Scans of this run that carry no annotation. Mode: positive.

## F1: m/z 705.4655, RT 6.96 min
133.090:100.0; 702.436:82.4; 702.938:61.4; 89.063:57.5; 247.214:57.1; 177.118:42.6; 291.241:41.7; 121.069:32.6; 703.439:30.4; 165.097:21.3

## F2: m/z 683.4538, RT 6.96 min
133.090:100.0; 680.422:83.2; 680.923:59.6; 247.214:56.8; 89.063:52.3; 177.118:43.8; 291.241:41.3; 121.069:37.0; 681.424:33.2; 124.085:20.8

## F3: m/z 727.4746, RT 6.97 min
133.090:100.0; 724.450:87.1; 724.952:71.8; 247.213:60.7; 177.118:51.1; 89.063:49.1; 291.241:41.5; 725.456:40.0; 121.069:26.9; 144.082:24.8

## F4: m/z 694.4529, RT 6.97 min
133.090:100.0; 247.214:72.1; 89.063:63.8; 177.117:55.2; 291.242:50.2; 451.244:40.0; 407.217:38.0; 144.082:33.6; 121.068:26.4; 495.273:25.9

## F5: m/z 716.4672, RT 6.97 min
133.090:100.0; 247.214:65.3; 89.063:57.9; 291.241:54.9; 177.118:53.5; 144.082:32.3; 451.244:30.9; 407.217:27.9; 121.069:25.0; 691.414:22.3

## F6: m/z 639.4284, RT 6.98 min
636.399:100.0; 133.091:80.7; 636.900:71.3; 247.215:50.3; 89.064:47.2; 121.069:37.9; 637.402:36.5; 177.119:36.5; 291.243:30.6; 165.097:17.4

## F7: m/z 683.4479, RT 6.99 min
680.427:100.0; 133.091:81.5; 680.928:74.1; 247.215:50.8; 89.063:44.3; 681.431:38.6; 177.119:37.7; 291.243:33.5; 121.070:28.6; 144.083:20.2

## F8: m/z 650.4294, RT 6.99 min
133.091:100.0; 247.215:76.8; 89.063:60.2; 291.244:50.0; 177.119:46.0; 184.080:41.3; 451.247:39.2; 407.219:37.0; 121.069:32.2; 495.275:27.6

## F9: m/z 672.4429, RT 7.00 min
133.091:100.0; 247.215:60.1; 89.064:56.5; 291.243:46.9; 177.120:40.5; 451.246:31.1; 407.220:29.1; 144.082:28.2; 647.388:27.1; 495.275:24.0

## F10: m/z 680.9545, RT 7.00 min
133.091:100.0; 247.215:60.4; 89.064:54.4; 291.243:42.9; 177.119:41.7; 121.070:35.0; 365.151:31.1; 144.083:27.6; 451.247:19.6; 165.097:19.5

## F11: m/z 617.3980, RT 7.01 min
617.391:100.0; 614.383:20.1; 614.884:13.0; 133.091:9.8; 247.214:7.0; 89.063:6.6; 615.386:6.6; 121.069:5.2; 177.119:4.6; 291.242:3.4

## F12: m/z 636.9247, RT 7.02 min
133.091:100.0; 247.215:59.4; 89.063:54.8; 177.118:49.0; 291.242:42.2; 121.069:35.5; 144.082:29.6; 407.218:24.0; 166.097:23.8; 451.245:23.3

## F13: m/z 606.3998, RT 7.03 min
133.091:100.0; 247.215:77.7; 89.064:66.8; 177.118:46.4; 291.241:45.5; 407.218:40.7; 121.069:40.6; 451.247:35.5; 147.086:29.8; 495.273:29.4

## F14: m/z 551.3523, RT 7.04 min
551.349:100.0; 548.340:20.0; 548.842:15.7; 133.091:7.5; 549.344:7.5; 121.069:7.1; 89.063:6.2; 247.215:5.1; 177.119:3.7; 451.246:3.0

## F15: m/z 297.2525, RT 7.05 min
169.128:100.0; 95.089:32.1; 109.105:26.2; 81.073:26.2; 155.148:24.3; 93.073:14.6; 135.121:12.3; 170.132:11.2; 127.117:10.0; 107.088:8.9

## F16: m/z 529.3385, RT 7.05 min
529.336:100.0; 526.327:23.0; 526.829:17.1; 121.069:8.5; 133.090:7.5; 527.332:7.4; 89.063:7.2; 247.214:6.3; 177.118:4.0; 451.246:3.4

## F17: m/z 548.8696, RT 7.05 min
133.090:100.0; 89.063:76.1; 121.069:71.3; 247.214:65.5; 149.065:55.2; 163.081:46.1; 177.118:40.3; 451.244:38.4; 291.241:37.6; 407.217:31.9

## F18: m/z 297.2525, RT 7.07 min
183.145:100.0; 95.089:30.4; 169.165:30.2; 169.129:28.9; 109.105:17.9; 251.247:17.2; 81.073:16.0; 184.149:10.6; 135.122:10.1; 121.106:9.8

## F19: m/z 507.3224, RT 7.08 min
507.326:100.0; 504.312:26.7; 504.815:21.3; 505.318:15.9; 121.069:14.1; 133.091:10.2; 89.063:9.9; 149.066:6.9; 247.214:5.9; 177.118:5.7

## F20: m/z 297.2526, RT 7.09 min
183.145:100.0; 169.164:34.1; 95.089:22.2; 109.105:15.1; 81.073:14.6; 251.246:14.0; 153.133:11.7; 135.122:10.6; 184.148:9.9; 121.105:8.2

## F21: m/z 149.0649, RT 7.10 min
105.038:100.0; 77.042:19.7; 95.053:19.0; 149.066:13.8; 106.042:12.4

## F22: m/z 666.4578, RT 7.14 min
184.081:100.0; 663.491:39.8; 664.495:16.2; 666.459:10.6; 133.092:5.5; 185.083:4.9; 261.232:2.3; 177.119:2.1; 89.063:2.1; 305.259:2.0

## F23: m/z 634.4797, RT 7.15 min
291.245:100.0; 133.092:98.9; 247.216:83.8; 337.119:81.6; 89.064:51.6; 177.121:40.8; 617.454:37.1; 121.070:33.0; 165.100:27.8; 292.246:20.6

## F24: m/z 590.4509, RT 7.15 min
133.092:100.0; 247.217:84.8; 291.245:71.4; 89.064:53.5; 121.070:38.9; 165.098:36.2; 177.120:33.9; 573.422:33.7; 147.087:18.5; 209.126:18.3

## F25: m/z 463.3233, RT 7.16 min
463.323:100.0; 433.214:10.6; 415.200:5.6; 451.225:5.5; 337.177:2.0; 434.217:2.0; 377.213:1.8; 397.188:1.5; 461.304:1.4; 156.082:1.4

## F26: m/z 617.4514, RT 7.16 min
617.448:100.0; 540.029:41.1; 133.093:34.5; 89.064:22.9; 177.120:22.0; 247.217:20.5; 478.011:15.3; 558.041:14.2; 476.013:9.4; 413.994:9.3

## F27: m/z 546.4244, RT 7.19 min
133.092:100.0; 247.218:97.6; 291.245:81.9; 89.064:64.2; 121.070:60.7; 337.121:55.8; 165.098:50.9; 529.395:49.4; 177.122:32.9; 147.088:25.7

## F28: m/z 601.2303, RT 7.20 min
601.230:100.0; 381.111:25.5; 233.089:19.4; 479.189:5.9; 382.114:5.4; 133.092:2.6; 599.381:2.3; 177.120:2.1; 89.064:1.9; 365.152:1.8

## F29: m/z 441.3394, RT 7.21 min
441.338:100.0; 149.066:9.2; 89.064:5.4; 121.070:5.1; 133.091:4.9; 433.212:4.1; 165.099:2.8; 85.106:2.5; 434.221:2.2; 415.197:2.1

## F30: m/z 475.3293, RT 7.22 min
475.328:100.0; 472.321:33.4; 473.365:28.1; 472.820:18.9; 449.186:12.4; 473.322:10.7; 89.064:9.3; 133.092:8.1; 473.825:4.8; 411.145:3.9

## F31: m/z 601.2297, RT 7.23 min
601.230:100.0; 381.110:19.7; 233.089:16.6; 479.187:16.4; 480.191:5.1; 382.112:3.7; 133.091:3.5; 89.064:2.7; 365.152:2.6; 261.120:2.1

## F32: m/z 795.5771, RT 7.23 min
795.578:100.0; 793.563:2.4; 133.092:1.0; 792.630:0.8; 89.063:0.6

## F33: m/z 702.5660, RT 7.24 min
133.091:100.0; 177.120:57.3; 89.064:47.9; 702.567:37.8; 685.538:26.0; 221.147:19.1; 365.152:11.7; 503.328:10.6; 117.097:10.4; 85.106:9.9

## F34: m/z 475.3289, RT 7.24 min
475.327:100.0; 473.366:47.2; 472.319:32.0; 472.820:22.8; 89.064:10.4; 133.091:7.7; 177.120:7.6; 449.184:7.3; 154.094:6.5; 431.175:4.3

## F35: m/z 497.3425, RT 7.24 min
497.341:100.0; 494.332:22.1; 494.834:13.4; 133.092:12.4; 89.064:8.2; 495.333:7.8; 177.120:5.5; 433.211:5.5; 415.202:4.7; 144.084:3.8

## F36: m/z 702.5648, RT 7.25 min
133.092:100.0; 177.120:54.7; 89.064:49.9; 702.565:40.8; 685.538:24.1; 221.148:18.1; 85.105:13.5; 686.540:10.2; 315.302:9.8; 503.326:9.1

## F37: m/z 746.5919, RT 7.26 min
133.091:100.0; 746.593:58.2; 177.119:54.5; 89.064:40.2; 729.566:25.3; 221.146:15.0; 730.571:12.5; 85.105:10.6; 547.356:8.7; 271.276:7.9

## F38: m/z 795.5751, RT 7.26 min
795.576:100.0; 793.561:0.9; 133.092:0.8; 792.624:0.6; 177.118:0.5

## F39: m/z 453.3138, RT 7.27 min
453.313:100.0; 450.304:77.8; 450.804:50.7; 89.064:25.2; 133.092:24.1; 451.308:16.1; 177.120:7.9; 277.108:7.2; 451.810:7.1; 85.107:5.8

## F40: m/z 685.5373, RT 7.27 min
133.091:100.0; 89.064:52.0; 177.120:42.3; 683.463:33.3; 85.106:13.3; 221.149:7.8; 117.096:7.8; 87.047:7.4; 131.076:6.3; 516.342:5.9

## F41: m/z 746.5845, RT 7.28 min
133.090:100.0; 177.118:55.4; 746.585:53.0; 89.063:49.3; 729.557:27.2; 221.144:17.2; 117.095:11.6; 730.562:11.3; 271.271:10.1; 85.105:9.7

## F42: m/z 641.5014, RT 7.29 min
133.090:100.0; 89.063:61.8; 177.118:39.0; 639.427:33.6; 472.310:11.2; 85.104:9.5; 221.144:8.0; 87.047:6.8; 71.088:6.4; 144.082:6.2

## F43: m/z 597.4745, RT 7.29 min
133.090:100.0; 89.063:68.1; 177.118:48.2; 595.399:44.9; 85.104:20.0; 428.285:12.5; 221.145:12.5; 134.093:9.2; 163.080:6.0; 113.136:5.9

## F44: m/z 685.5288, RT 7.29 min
133.090:100.0; 89.063:50.7; 177.117:45.6; 85.104:16.7; 683.456:14.9; 221.146:11.3; 134.095:9.0; 131.074:7.1; 117.092:5.5; 113.135:5.4

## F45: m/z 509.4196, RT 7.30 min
507.344:100.0; 133.090:97.4; 89.063:76.3; 177.117:37.1; 85.105:24.6; 87.048:11.6; 289.171:10.2; 327.212:9.4; 333.198:8.1; 415.206:7.9

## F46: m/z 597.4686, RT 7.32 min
133.089:100.0; 89.062:52.6; 177.116:44.5; 85.104:16.2; 134.092:9.7; 595.390:9.6; 221.143:6.4; 71.088:6.3; 428.281:6.2; 113.135:5.4

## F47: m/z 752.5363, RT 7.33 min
751.533:100.0; 752.536:38.4

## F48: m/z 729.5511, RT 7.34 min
133.089:100.0; 89.062:49.8; 177.116:46.3; 183.215:11.4; 117.093:8.4; 221.143:8.1; 85.103:7.1; 134.092:6.8; 127.151:6.3; 87.046:6.2

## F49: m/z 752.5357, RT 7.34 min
751.533:100.0; 752.537:37.9

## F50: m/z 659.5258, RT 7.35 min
133.089:100.0; 177.116:54.3; 89.062:47.4; 641.496:28.8; 221.143:14.9; 183.215:14.2; 459.289:11.3; 315.296:11.0; 85.103:10.9; 642.501:10.6

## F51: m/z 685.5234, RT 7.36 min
133.089:100.0; 89.062:72.0; 177.116:46.1; 183.215:16.9; 85.104:13.9; 117.094:12.6; 87.046:12.2; 71.088:9.4; 221.143:8.9; 127.151:8.8

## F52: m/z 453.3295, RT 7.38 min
450.295:100.0; 450.796:79.1; 89.062:28.3; 451.297:26.4; 133.088:19.1; 277.103:11.0; 102.070:10.6; 251.086:10.4; 207.057:7.5; 428.781:7.4

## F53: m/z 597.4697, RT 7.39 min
133.089:100.0; 89.062:66.1; 177.116:36.3; 85.104:17.1; 183.214:8.9; 134.092:8.7; 71.088:7.7; 127.152:6.8; 221.144:6.8; 117.094:6.3

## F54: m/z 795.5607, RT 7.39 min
795.561:100.0; 133.089:0.7; 792.614:0.6

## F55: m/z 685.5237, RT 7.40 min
133.089:100.0; 89.062:53.9; 177.116:48.3; 183.216:15.0; 85.104:9.3; 134.092:8.4; 221.145:8.1; 651.387:7.2; 87.047:6.7; 127.150:6.6

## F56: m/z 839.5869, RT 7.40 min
839.588:100.0; 133.090:1.5; 89.062:0.8; 177.117:0.7; 836.637:0.6

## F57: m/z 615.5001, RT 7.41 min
133.089:100.0; 89.062:50.1; 177.116:44.2; 597.471:24.2; 415.263:15.5; 183.215:15.1; 221.143:11.4; 85.104:9.7; 127.151:8.0; 598.472:7.4

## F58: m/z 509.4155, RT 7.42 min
89.062:100.0; 133.089:90.2; 177.117:31.3; 85.104:23.2; 71.088:13.7; 274.184:12.1; 327.209:8.0; 296.198:6.7; 134.093:6.4; 127.152:6.2

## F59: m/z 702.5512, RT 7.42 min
133.089:100.0; 177.116:53.6; 89.062:46.1; 702.551:45.4; 685.525:26.8; 183.215:17.1; 221.143:15.0; 271.269:13.6; 686.528:10.6; 315.296:10.5

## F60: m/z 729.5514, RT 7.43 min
133.089:100.0; 89.062:54.1; 177.116:46.4; 183.215:16.5; 221.144:11.0; 695.417:10.3; 85.103:9.5; 117.094:8.9; 271.270:7.8; 127.151:7.8

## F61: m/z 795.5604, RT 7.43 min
795.561:100.0; 133.089:0.8

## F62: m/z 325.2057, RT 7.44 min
325.206:100.0; 269.140:10.6; 277.137:2.1; 205.021:2.0; 149.053:2.0; 167.064:1.8; 128.989:1.6; 203.062:1.6; 249.044:1.5; 146.998:1.5

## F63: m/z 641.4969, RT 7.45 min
133.089:100.0; 89.062:58.9; 177.116:43.8; 325.206:25.4; 337.112:17.8; 85.104:13.8; 183.215:11.8; 117.094:6.9; 127.151:6.8; 340.227:6.4

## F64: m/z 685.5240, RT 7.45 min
133.089:100.0; 89.062:58.2; 177.116:46.6; 183.215:13.8; 85.104:13.1; 651.389:11.5; 117.094:9.6; 362.242:8.9; 221.144:7.9; 134.092:7.8

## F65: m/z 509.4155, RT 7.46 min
133.089:100.0; 89.062:78.5; 177.116:36.7; 85.104:19.8; 296.202:18.9; 318.213:13.9; 327.210:10.8; 274.187:8.6; 71.088:8.5; 362.242:8.3

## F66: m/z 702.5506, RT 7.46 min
133.089:100.0; 177.116:53.4; 89.062:44.2; 702.551:37.3; 685.524:22.1; 183.215:20.7; 221.143:13.9; 85.104:11.3; 315.298:9.5; 503.319:8.6

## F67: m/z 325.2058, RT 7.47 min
325.206:100.0; 269.144:10.0; 179.003:3.4; 293.075:2.9; 249.049:2.9; 205.020:2.8; 149.051:2.8; 167.059:2.0; 128.990:2.0; 295.074:1.8

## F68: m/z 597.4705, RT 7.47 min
133.089:100.0; 89.062:73.2; 177.116:45.9; 384.254:16.9; 85.104:14.5; 183.214:12.9; 71.089:7.5; 221.144:6.8; 117.095:6.7; 127.152:6.5

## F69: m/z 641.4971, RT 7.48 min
133.089:100.0; 89.062:65.6; 177.117:40.4; 428.281:36.1; 428.783:17.1; 183.215:16.0; 85.104:10.6; 325.207:10.3; 607.361:7.9; 221.144:7.8

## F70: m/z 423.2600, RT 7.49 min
180.994:100.0; 152.998:41.2; 162.983:32.9; 199.005:15.1; 134.987:10.5; 237.058:4.7; 181.997:4.6

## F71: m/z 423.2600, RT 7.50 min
180.994:100.0; 152.998:46.7; 162.983:35.2; 199.005:14.9; 134.987:12.4; 181.997:4.4; 237.058:4.2

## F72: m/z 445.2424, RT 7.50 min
443.344:100.0; 445.242:13.2; 389.179:6.0; 315.104:4.6; 179.072:4.2; 259.041:3.6; 333.115:3.1

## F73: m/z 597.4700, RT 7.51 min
133.089:100.0; 89.062:70.9; 384.255:48.7; 177.116:38.0; 85.104:17.1; 183.215:17.0; 384.756:16.6; 71.088:8.7; 87.047:7.2; 385.259:7.1

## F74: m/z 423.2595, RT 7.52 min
180.994:100.0; 152.998:50.5; 162.983:37.1; 199.004:16.8; 134.987:12.1; 181.997:4.3; 237.058:4.2; 89.062:2.9

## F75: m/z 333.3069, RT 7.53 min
89.062:100.0; 240.274:45.6; 85.104:39.8; 151.100:39.7; 91.056:34.9; 149.063:30.0; 71.088:23.4; 133.089:22.1; 105.037:16.8; 241.277:11.4

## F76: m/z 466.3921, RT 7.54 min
89.062:100.0; 133.089:91.5; 177.116:22.4; 85.103:19.7; 252.172:13.5; 71.088:12.3; 283.181:10.5; 134.092:8.4; 180.994:8.4; 431.259:7.4

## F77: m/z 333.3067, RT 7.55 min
89.062:100.0; 151.099:46.9; 71.088:44.2; 149.062:40.2; 85.103:39.1; 240.271:33.0; 91.056:30.3; 133.088:26.8; 105.036:13.5; 107.072:10.1

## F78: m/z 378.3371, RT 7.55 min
89.062:100.0; 133.088:75.8; 195.125:51.2; 85.103:36.5; 151.100:17.1; 71.088:14.5; 177.115:11.2; 134.093:6.9; 90.065:6.8; 107.072:5.8

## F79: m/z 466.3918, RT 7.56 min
89.062:100.0; 133.089:83.7; 177.116:23.5; 85.104:21.5; 283.182:11.9; 183.215:10.8; 431.256:10.6; 71.089:9.0; 195.126:8.8; 134.090:6.9

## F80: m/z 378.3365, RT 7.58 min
89.062:100.0; 133.088:45.9; 85.103:36.2; 195.127:29.9; 71.088:18.7; 151.099:17.8; 90.064:6.9; 179.007:5.7; 177.118:5.3; 134.093:5.1

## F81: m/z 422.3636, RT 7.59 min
180.994:100.0; 152.998:64.7; 89.062:64.5; 133.089:52.6; 162.983:32.5; 85.103:23.0; 199.003:21.4; 239.153:19.8; 134.986:12.5; 71.088:11.4

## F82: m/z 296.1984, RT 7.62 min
296.200:100.0; 207.058:64.0; 251.085:62.7; 161.068:41.7; 277.101:40.7; 183.082:34.2; 181.041:30.8; 205.095:29.7; 233.075:28.6; 163.030:28.4

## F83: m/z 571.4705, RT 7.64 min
133.088:100.0; 89.062:57.7; 177.116:42.4; 371.235:21.6; 183.214:16.5; 553.441:15.6; 85.103:8.1; 554.446:6.4; 327.206:5.9; 134.092:5.8

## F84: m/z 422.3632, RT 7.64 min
89.062:100.0; 133.088:73.8; 180.993:39.2; 85.104:27.9; 239.153:20.0; 177.115:17.2; 162.982:17.0; 152.997:14.6; 71.087:12.3; 151.099:8.9

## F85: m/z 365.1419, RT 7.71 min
365.141:100.0; 319.163:5.8; 243.102:5.4; 107.085:5.0; 207.056:3.8

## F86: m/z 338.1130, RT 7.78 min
338.113:100.0; 159.000:69.5; 177.009:49.9; 98.976:45.2; 105.036:26.3; 116.988:21.4; 134.999:16.0

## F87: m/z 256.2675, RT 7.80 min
256.267:100.0; 102.093:10.3; 88.079:7.8; 116.109:5.1; 130.123:2.7; 83.089:2.1; 144.142:1.7; 186.189:1.5; 100.080:1.4; 158.158:1.4

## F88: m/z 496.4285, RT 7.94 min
494.574:100.0; 133.089:58.7; 493.358:24.0; 283.183:23.1; 89.060:21.1; 177.116:20.1; 261.114:15.7; 477.351:12.6; 121.102:11.3

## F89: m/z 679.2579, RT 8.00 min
365.141:100.0; 337.109:60.6; 677.489:42.4; 366.144:26.6; 338.112:9.9; 367.144:4.3; 133.089:3.1; 177.113:2.0

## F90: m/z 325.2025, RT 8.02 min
325.203:100.0; 186.224:75.9; 269.141:14.2; 215.029:12.3

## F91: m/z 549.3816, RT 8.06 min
549.382:100.0; 337.110:11.8; 547.371:9.8; 546.417:6.5; 338.113:2.0; 546.370:1.5; 381.193:1.5; 421.228:1.5; 233.080:1.4; 115.075:1.2

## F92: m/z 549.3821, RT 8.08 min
549.382:100.0; 546.412:45.1; 337.108:18.2; 547.414:13.4; 547.370:13.3; 338.113:4.1; 233.084:2.7; 546.329:2.6; 546.492:1.5; 545.407:1.4

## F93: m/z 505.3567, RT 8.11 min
505.355:100.0; 502.385:52.7; 503.386:16.6; 501.389:2.9; 503.284:1.9; 101.062:1.6; 93.072:1.3; 337.165:1.3; 109.106:1.2

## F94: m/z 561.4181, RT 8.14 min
559.388:100.0; 117.091:12.7; 175.136:10.2; 157.122:6.8; 559.277:5.5; 115.076:5.4; 99.083:5.3; 325.203:5.1; 261.151:4.6; 167.037:4.4

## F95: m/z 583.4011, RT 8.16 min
583.401:100.0; 581.414:3.8; 580.407:2.6; 117.093:2.0; 267.161:2.0; 337.114:1.9; 447.293:1.9; 580.889:1.8; 581.293:1.7; 563.378:1.6

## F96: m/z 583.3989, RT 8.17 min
583.400:100.0; 267.161:4.3; 117.092:3.9; 581.395:3.4; 563.381:2.7; 580.899:2.7; 580.380:1.8; 505.339:1.5; 389.257:1.3; 546.380:1.2

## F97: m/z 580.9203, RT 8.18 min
267.158:100.0; 579.366:100.0; 117.092:98.1; 337.107:97.6; 175.136:81.4; 578.416:78.0; 578.392:76.6; 563.396:73.2; 505.336:52.7; 577.875:50.3

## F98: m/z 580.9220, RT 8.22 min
262.998:100.0; 180.991:42.3; 235.002:36.1; 244.986:17.0; 319.061:13.2; 219.008:9.7; 237.055:8.8; 264.001:8.5; 162.981:7.6; 199.002:7.6

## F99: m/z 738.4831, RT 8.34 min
735.529:100.0; 738.482:77.6; 736.534:46.5; 133.086:7.6; 184.078:5.7; 89.061:5.5; 144.078:4.1; 736.446:3.5; 166.091:2.9; 337.106:2.9

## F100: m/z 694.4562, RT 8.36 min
694.456:100.0; 691.503:80.8; 692.506:36.3; 133.087:7.9; 177.114:5.5; 89.061:5.5; 144.080:4.5; 166.092:2.8; 377.218:2.2; 117.092:2.1

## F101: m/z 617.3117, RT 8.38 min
617.311:100.0; 540.010:36.4; 315.099:28.4; 269.138:21.3; 615.437:20.4; 389.174:19.0; 613.924:18.8; 477.993:18.2; 561.246:17.1; 558.020:15.4

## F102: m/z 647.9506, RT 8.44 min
337.107:100.0; 338.111:14.8; 133.089:4.6; 89.060:3.4; 177.114:3.3; 644.403:2.1

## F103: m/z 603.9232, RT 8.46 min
133.086:100.0; 365.140:88.6; 89.061:62.0; 177.114:48.9; 144.077:35.3; 117.091:35.0; 125.001:27.1; 447.298:25.2; 389.253:24.1; 499.191:23.3

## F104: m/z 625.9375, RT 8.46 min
623.036:100.0; 622.032:26.4; 624.040:21.6; 541.013:10.3; 133.087:8.3; 540.009:5.7; 622.416:5.5; 177.115:5.2; 89.061:4.4; 125.002:4.0

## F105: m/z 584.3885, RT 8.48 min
584.387:100.0; 133.087:6.7; 89.061:5.1; 144.078:4.8; 177.116:3.4; 401.287:3.3; 125.000:3.1; 489.344:2.8; 333.188:2.7; 323.090:2.6

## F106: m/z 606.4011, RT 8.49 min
606.401:100.0; 365.138:20.6; 603.443:20.3; 489.343:15.7; 115.078:15.1; 133.088:14.3; 445.315:13.9; 89.061:12.5; 604.437:11.6; 125.000:10.7

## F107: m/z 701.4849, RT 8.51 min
701.486:100.0; 184.075:5.7; 699.462:4.7; 687.486:4.1; 309.277:2.7; 124.999:2.3; 697.931:1.8; 698.472:1.8; 133.084:1.7; 699.409:1.5

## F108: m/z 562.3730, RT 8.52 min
562.374:100.0; 445.314:9.8; 101.061:9.7; 559.401:9.6; 133.087:8.6; 309.281:8.4; 401.288:8.2; 367.116:7.7; 489.340:6.7; 89.060:6.7

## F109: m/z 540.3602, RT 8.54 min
540.357:100.0; 133.087:14.3; 169.028:11.0; 401.287:10.5; 177.116:7.7; 445.320:7.5; 89.060:7.2; 499.193:7.2; 533.364:7.1; 323.090:6.8

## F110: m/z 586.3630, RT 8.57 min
586.363:100.0; 445.316:10.8; 583.402:10.3; 367.114:9.4; 533.368:9.1; 577.392:9.1; 489.344:8.4; 543.226:8.2; 323.086:8.1; 499.194:7.5

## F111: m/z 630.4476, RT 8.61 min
117.092:100.0; 175.133:76.0; 447.294:57.3; 389.256:49.5; 233.178:44.6; 313.203:42.3; 621.422:38.2; 505.339:37.3; 627.446:36.8; 563.377:34.4

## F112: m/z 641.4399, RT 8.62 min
641.440:100.0; 337.107:6.8; 325.200:6.5; 175.135:3.3; 117.094:3.0; 447.297:2.1; 326.204:2.0; 563.380:1.9; 331.211:1.8; 505.335:1.8

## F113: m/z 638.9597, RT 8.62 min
325.201:100.0; 337.106:69.9; 175.135:48.6; 389.257:33.6; 117.092:33.5; 636.432:26.9; 637.403:26.4; 447.295:25.2; 563.384:23.4; 505.341:20.9

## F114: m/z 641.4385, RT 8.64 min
641.439:100.0; 325.201:9.4; 337.108:5.9; 117.093:3.2; 389.253:2.8; 175.134:2.7; 447.298:2.6; 563.380:1.7; 331.207:1.5; 133.086:1.4

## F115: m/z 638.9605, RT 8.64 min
325.203:100.0; 337.104:98.4; 117.092:68.2; 635.428:59.8; 447.296:46.1; 175.135:44.0; 389.256:38.8; 157.123:38.7; 637.391:38.4; 505.340:29.8

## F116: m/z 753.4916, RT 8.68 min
753.492:100.0; 750.544:12.3; 401.288:7.0; 445.315:6.5; 323.088:6.3; 367.114:6.0; 751.547:5.2; 749.538:3.8; 184.075:2.2; 446.319:2.2

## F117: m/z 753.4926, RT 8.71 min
753.494:100.0; 401.289:8.8; 445.314:6.9; 323.087:4.8; 367.117:4.4; 750.550:4.0; 357.267:2.9; 751.529:2.9; 339.253:1.8; 279.060:1.6

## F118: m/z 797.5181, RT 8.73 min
797.520:100.0; 401.288:7.0; 445.315:6.5; 323.087:5.4; 367.115:4.6; 184.073:4.3; 489.341:3.2; 795.545:2.4; 446.322:2.0; 507.274:1.7

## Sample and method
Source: Homo sapiens
Mass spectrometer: maXis
Preparation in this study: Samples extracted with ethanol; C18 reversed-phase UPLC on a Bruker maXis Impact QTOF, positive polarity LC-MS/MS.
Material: oral cavity swab
Clinical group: healthy late preterm infant
Method: C18 RP-UPLC maXis Impact positive mode
Accession: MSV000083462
